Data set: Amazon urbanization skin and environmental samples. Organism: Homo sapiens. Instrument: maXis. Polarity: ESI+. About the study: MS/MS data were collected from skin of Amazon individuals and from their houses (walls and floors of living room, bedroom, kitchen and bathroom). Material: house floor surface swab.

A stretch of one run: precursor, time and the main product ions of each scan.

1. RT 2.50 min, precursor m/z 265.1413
m/z	intensidad
103.053	40
109.067	44
120.089	38
125.097	38
151.076	49
153.000	34
154.126	34
161.099	37
187.146	36
189.126	36
209.084	36
213.125	59
229.155	35
265.142	100

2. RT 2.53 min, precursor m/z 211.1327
m/z	intensidad
99.047	57
119.046	46
135.080	68
137.061	49
141.023	72
141.058	46
163.040	46
163.081	52
165.097	53
186.991	47
188.075	53
194.125	53
195.102	80
211.135	100

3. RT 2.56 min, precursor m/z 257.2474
m/z	intensidad
97.109	35
109.100	23
115.077	31
156.072	28
197.029	25
197.132	25
199.087	25
203.108	25
217.035	25
221.114	24
230.046	23
237.080	25
247.104	27
257.250	100

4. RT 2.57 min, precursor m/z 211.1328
m/z	intensidad
95.051	24
95.084	26
125.054	28
153.091	45
167.107	30
169.123	24
176.135	30
177.108	25
182.079	27
193.121	48
195.133	28
196.131	33
201.045	31
211.135	100

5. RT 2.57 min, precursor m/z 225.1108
m/z	intensidad
100.048	22
109.065	22
123.116	23
127.075	22
137.092	23
165.132	27
180.142	23
185.085	25
194.071	28
204.072	22
206.085	29
207.099	40
207.137	69
225.109	100

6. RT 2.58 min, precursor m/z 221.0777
m/z	intensidad
95.047	48
137.110	48
141.089	60
149.023	56
161.066	57
161.097	61
163.058	55
179.119	81
180.113	54
183.030	51
185.126	74
201.101	65
205.110	59
221.079	100

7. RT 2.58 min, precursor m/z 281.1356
m/z	intensidad
97.098	25
99.044	23
121.107	19
139.075	20
165.083	18
173.099	19
187.111	18
223.045	19
235.102	18
247.129	25
259.068	33
268.071	23
272.104	18
281.133	100

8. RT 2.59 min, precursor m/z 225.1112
m/z	intensidad
95.048	29
101.064	30
109.098	40
127.077	28
131.084	29
139.110	30
153.057	33
167.142	29
189.131	45
204.082	36
206.083	34
207.141	83
214.157	33
225.110	100

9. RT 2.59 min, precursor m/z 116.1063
m/z	intensidad
88.076	11
97.965	13
98.943	2
116.106	100

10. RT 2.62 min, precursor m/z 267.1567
m/z	intensidad
98.977	9
115.077	11
121.065	10
161.104	9
195.102	9
201.087	10
202.072	11
203.073	11
211.121	9
244.160	11
249.112	14
249.149	38
251.165	13
267.157	100

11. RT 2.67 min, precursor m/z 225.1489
m/z	intensidad
85.030	54
109.065	63
111.081	39
123.077	47
125.094	53
139.081	38
167.107	43
169.125	60
181.054	73
183.064	50
184.083	49
207.096	44
207.138	100
225.146	74

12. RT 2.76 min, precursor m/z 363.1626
m/z	intensidad
97.101	3
113.063	3
119.089	3
154.055	3
167.070	5
187.103	4
208.082	3
209.110	3
217.088	3
230.089	3
247.248	3
305.158	9
361.161	4
363.162	100

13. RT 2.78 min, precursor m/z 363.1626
m/z	intensidad
138.094	2
165.073	3
171.106	5
179.105	3
185.134	2
228.070	2
283.127	3
305.156	16
313.090	3
331.127	2
345.135	3
347.167	3
361.182	3
363.163	100

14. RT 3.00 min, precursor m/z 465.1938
m/z	intensidad
167.031	3
172.096	3
209.117	3
225.109	4
239.083	3
241.107	3
267.149	3
283.151	3
303.093	3
349.183	9
363.158	3
407.188	14
463.216	3
465.194	100

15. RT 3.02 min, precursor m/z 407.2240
m/z	intensidad
167.072	6
181.050	6
193.122	6
203.067	7
206.959	6
207.099	7
219.098	7
225.113	7
235.096	9
249.118	9
278.162	7
347.164	7
405.182	6
407.225	100

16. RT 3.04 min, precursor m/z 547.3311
m/z	intensidad
89.061	35
131.070	34
133.086	82
177.110	56
220.068	24
221.136	24
238.076	25
267.160	22
283.154	23
307.111	100
307.153	28
308.119	24
353.216	23
547.332	97

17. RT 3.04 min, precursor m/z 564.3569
m/z	intensidad
89.059	27
133.085	36
177.109	24
181.052	11
220.064	14
267.153	17
271.126	12
307.108	56
307.153	18
321.131	14
323.149	12
504.304	11
547.336	40
564.358	100

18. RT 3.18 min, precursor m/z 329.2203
m/z	intensidad
141.090	13
144.078	15
151.075	11
155.104	27
166.091	11
175.121	18
175.147	11
211.170	14
237.091	31
293.214	13
311.129	22
313.145	11
327.209	12
329.220	100

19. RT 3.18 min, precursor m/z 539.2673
m/z	intensidad
151.039	7
181.050	18
243.161	7
267.157	21
293.137	11
295.151	10
296.160	7
297.164	6
347.129	6
377.159	8
448.165	9
481.258	20
537.291	7
539.267	100

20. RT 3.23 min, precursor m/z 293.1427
m/z	intensidad
155.110	6
174.073	4
189.042	6
196.081	10
205.091	7
207.055	6
227.102	5
233.068	8
240.117	5
249.118	13
271.130	6
272.126	8
277.181	8
293.142	100

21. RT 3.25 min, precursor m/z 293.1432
m/z	intensidad
109.064	5
125.096	5
155.101	5
161.066	4
183.079	7
189.043	7
196.085	6
203.153	5
233.070	8
247.079	4
271.128	11
277.097	5
277.131	6
293.143	100

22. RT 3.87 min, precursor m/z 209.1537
m/z	intensidad
93.071	41
99.045	35
99.082	31
109.067	30
109.100	48
121.101	48
127.076	39
133.101	100
135.080	32
137.097	68
149.133	29
153.091	31
191.143	65
209.156	84

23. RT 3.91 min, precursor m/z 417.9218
m/z	intensidad
80.054	20
89.060	77
102.067	46
124.081	28
133.086	100
134.089	10
146.093	19
155.098	25
177.112	72
191.067	8
199.123	22
205.083	15
221.138	20
243.150	9

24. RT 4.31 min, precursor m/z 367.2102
m/z	intensidad
101.061	11
123.079	15
156.110	14
207.060	13
208.131	11
209.116	17
211.143	14
347.186	11
347.218	11
349.189	12
351.240	17
365.188	21
365.224	27
367.209	100

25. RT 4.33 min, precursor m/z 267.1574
m/z	intensidad
119.016	7
133.099	6
139.073	6
139.110	16
155.112	7
183.100	11
189.130	7
205.090	7
209.115	10
231.180	7
249.150	12
251.161	15
251.194	17
267.156	100

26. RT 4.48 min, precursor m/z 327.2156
m/z	intensidad
95.083	57
97.065	56
99.081	53
121.107	60
133.102	66
143.105	62
151.112	100
153.092	69
157.120	66
171.105	59
275.202	73
285.275	64
291.197	90
309.206	99

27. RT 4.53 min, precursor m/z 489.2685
m/z	intensidad
127.110	30
133.085	31
147.119	30
171.105	44
181.129	33
227.128	33
245.137	44
265.143	66
283.153	45
301.164	30
453.245	42
454.248	32
456.252	30
471.262	100

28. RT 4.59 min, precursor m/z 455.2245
m/z	intensidad
123.080	6
125.094	6
133.086	6
169.076	6
175.108	5
177.123	5
191.105	6
195.106	5
211.093	9
245.135	10
267.120	10
283.139	5
439.274	6
455.226	100

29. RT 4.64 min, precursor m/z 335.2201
m/z	intensidad
87.046	24
89.062	12
95.086	12
209.087	12
259.180	12
266.131	11
273.182	11
300.220	11
315.167	11
319.200	12
319.224	13
333.168	20
333.203	24
335.219	100

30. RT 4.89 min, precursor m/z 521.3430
m/z	intensidad
95.084	10
125.094	9
191.109	11
209.154	10
251.126	11
267.156	10
319.191	13
363.214	11
403.253	10
503.325	17
504.333	9
518.311	14
519.325	64
521.345	100

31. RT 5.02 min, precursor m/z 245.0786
m/z	intensidad
125.063	21
139.113	23
151.115	23
164.009	23
165.126	25
169.048	23
171.104	22
183.108	22
184.123	22
184.177	25
216.055	23
225.137	22
227.166	40
245.081	100

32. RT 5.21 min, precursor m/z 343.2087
m/z	intensidad
91.056	17
143.102	14
155.103	22
165.098	18
179.103	19
183.104	15
199.134	15
203.074	14
277.724	14
307.224	23
324.283	14
335.188	14
340.949	15
343.211	100

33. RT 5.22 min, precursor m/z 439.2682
m/z	intensidad
97.099	16
125.063	17
125.094	18
135.077	13
135.117	16
137.094	13
155.103	15
171.102	19
183.137	16
189.116	25
223.127	15
253.147	12
437.271	11
439.268	100

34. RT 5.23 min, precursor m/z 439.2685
m/z	intensidad
93.069	16
109.102	23
125.095	11
133.103	10
184.073	11
211.092	19
237.157	12
313.247	12
405.260	20
423.334	15
436.271	12
437.268	14
437.278	17
439.266	100

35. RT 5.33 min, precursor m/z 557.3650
m/z	intensidad
109.097	5
125.094	7
171.099	9
171.137	11
213.112	10
227.128	10
245.139	6
323.256	6
401.213	6
521.349	10
539.353	7
555.310	9
555.353	9
557.368	100

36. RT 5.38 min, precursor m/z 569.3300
m/z	intensidad
97.064	11
125.098	14
197.094	10
227.126	12
245.134	19
267.160	11
289.177	9
293.217	9
381.226	15
409.221	12
553.328	10
555.316	12
567.344	16
569.327	100

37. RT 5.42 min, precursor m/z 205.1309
m/z	intensidad
118.052	9
121.067	8
121.100	9
140.047	7
149.026	10
164.045	8
169.019	8
172.085	9
178.120	19
188.099	8
191.102	9
193.105	13
195.058	9
205.132	100

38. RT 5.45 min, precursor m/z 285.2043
m/z	intensidad
81.075	8
91.056	8
113.094	10
115.075	10
139.013	6
155.104	9
200.127	6
227.095	7
244.141	6
268.199	8
269.156	11
275.162	8
283.187	7
285.203	100

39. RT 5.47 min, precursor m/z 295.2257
m/z	intensidad
121.103	52
123.080	57
125.061	63
133.066	62
135.113	55
152.085	55
163.115	77
171.098	49
259.207	99
277.183	67
277.215	100
279.231	66
293.177	55
295.224	72

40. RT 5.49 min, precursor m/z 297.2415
m/z	intensidad
107.083	76
109.102	84
121.101	73
123.116	65
135.080	64
141.129	75
149.096	84
155.106	72
167.105	69
227.065	81
278.224	60
279.234	100
295.243	69
297.246	75

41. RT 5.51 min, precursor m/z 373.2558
m/z	intensidad
97.100	6
111.082	9
143.106	8
150.132	9
231.148	6
268.263	100
269.267	31
291.195	6
298.167	7
357.227	6
371.215	8
371.275	9
371.326	16
373.257	88

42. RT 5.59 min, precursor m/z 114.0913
m/z	intensidad
77.038	3
103.949	1
114.091	100

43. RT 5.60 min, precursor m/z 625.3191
m/z	intensidad
109.066	8
109.103	7
163.112	7
211.091	7
213.113	7
437.217	14
438.217	7
445.366	7
451.228	7
575.330	8
605.389	8
611.339	10
623.338	14
625.318	100

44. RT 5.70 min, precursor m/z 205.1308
m/z	intensidad
123.079	14
145.928	11
147.081	14
163.073	15
178.008	13
185.098	15
186.138	12
187.092	14
191.113	12
193.100	19
195.044	16
195.116	11
196.145	14
205.129	100

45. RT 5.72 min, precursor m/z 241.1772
m/z	intensidad
93.073	15
97.063	13
97.103	13
99.080	40
133.086	14
143.091	13
183.151	20
193.083	16
200.093	15
209.116	14
223.173	22
225.191	17
231.115	19
241.176	100

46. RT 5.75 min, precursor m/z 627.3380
m/z	intensidad
89.060	53
125.098	87
209.122	52
227.127	97
383.206	46
397.220	47
436.238	50
437.251	48
439.223	46
453.247	67
607.351	45
609.326	100
611.340	62
625.328	46

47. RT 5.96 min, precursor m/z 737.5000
m/z	intensidad
122.109	4
125.098	4
139.073	3
155.108	4
184.069	4
227.134	6
257.191	4
307.193	4
435.263	4
629.387	4
733.568	5
735.350	4
735.479	10
737.501	100

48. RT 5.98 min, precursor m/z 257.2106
m/z	intensidad
95.084	52
97.105	62
99.078	73
109.101	51
123.116	39
135.118	57
136.123	42
140.112	35
203.177	61
211.207	54
238.227	43
239.178	45
239.201	38
257.207	100

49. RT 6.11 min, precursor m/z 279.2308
m/z	intensidad
107.084	38
109.103	56
123.118	44
149.020	65
153.128	38
161.124	31
163.155	33
189.165	38
195.147	39
205.087	32
219.209	44
261.189	35
263.201	51
279.228	100

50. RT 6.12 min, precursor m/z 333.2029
m/z	intensidad
133.084	22
136.120	33
140.047	18
145.118	27
149.094	31
157.075	24
165.111	19
166.137	18
237.159	18
313.192	24
315.238	22
331.187	78
331.334	23
333.200	100

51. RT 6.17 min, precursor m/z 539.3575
m/z	intensidad
109.100	66
125.095	45
127.075	40
133.082	44
177.114	51
195.100	38
209.152	38
221.152	42
227.125	80
267.150	36
277.217	40
281.249	83
521.349	39
539.352	100

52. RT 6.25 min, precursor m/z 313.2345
m/z	intensidad
121.093	5
155.137	6
193.025	5
237.159	5
269.185	6
277.222	7
279.169	5
279.225	10
283.171	6
294.215	5
295.233	5
297.186	7
297.239	7
313.234	100

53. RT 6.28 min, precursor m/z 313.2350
m/z	intensidad
95.088	5
101.020	5
125.092	6
143.068	7
145.102	8
151.113	8
211.176	6
217.199	6
249.226	7
254.224	6
270.221	6
277.209	11
283.162	6
313.233	100

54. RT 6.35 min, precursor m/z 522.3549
m/z	intensidad
104.105	39
107.084	22
109.099	18
111.082	18
123.118	23
127.112	26
149.098	24
151.105	21
184.073	65
240.232	29
385.293	17
485.325	33
507.358	50
522.352	100

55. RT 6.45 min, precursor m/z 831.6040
m/z	intensidad
117.091	100
118.095	18
175.134	50
184.076	16
233.175	42
267.139	16
291.217	41
349.256	16
372.339	18
407.298	32
465.341	22
531.265	17
829.000	16
831.607	31

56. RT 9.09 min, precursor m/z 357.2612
m/z	intensidad
91.051	2
111.118	2
117.091	2
148.083	2
153.094	2
173.135	2
226.844	2
231.209	2
285.289	2
323.178	2
355.247	4
355.280	12
355.377	2
357.262	100

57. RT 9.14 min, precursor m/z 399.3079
m/z	intensidad
136.125	4
145.106	5
162.141	8
211.168	5
226.167	4
254.100	6
255.103	4
259.199	4
273.253	5
341.327	4
352.678	5
381.269	4
397.333	5
399.307	100

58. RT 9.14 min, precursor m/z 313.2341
m/z	intensidad
123.073	5
131.093	5
164.149	6
186.025	8
203.182	7
237.165	7
246.059	6
293.166	7
293.207	6
295.151	5
296.228	7
301.179	6
311.189	11
313.235	100

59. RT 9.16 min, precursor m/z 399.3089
m/z	intensidad
83.049	4
93.069	4
147.122	4
161.135	5
167.068	4
189.159	5
199.077	4
216.183	4
261.142	4
282.161	4
301.286	4
305.087	4
397.385	5
399.308	100

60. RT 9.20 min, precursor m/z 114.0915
m/z	intensidad
97.071	11
99.004	15
114.091	100
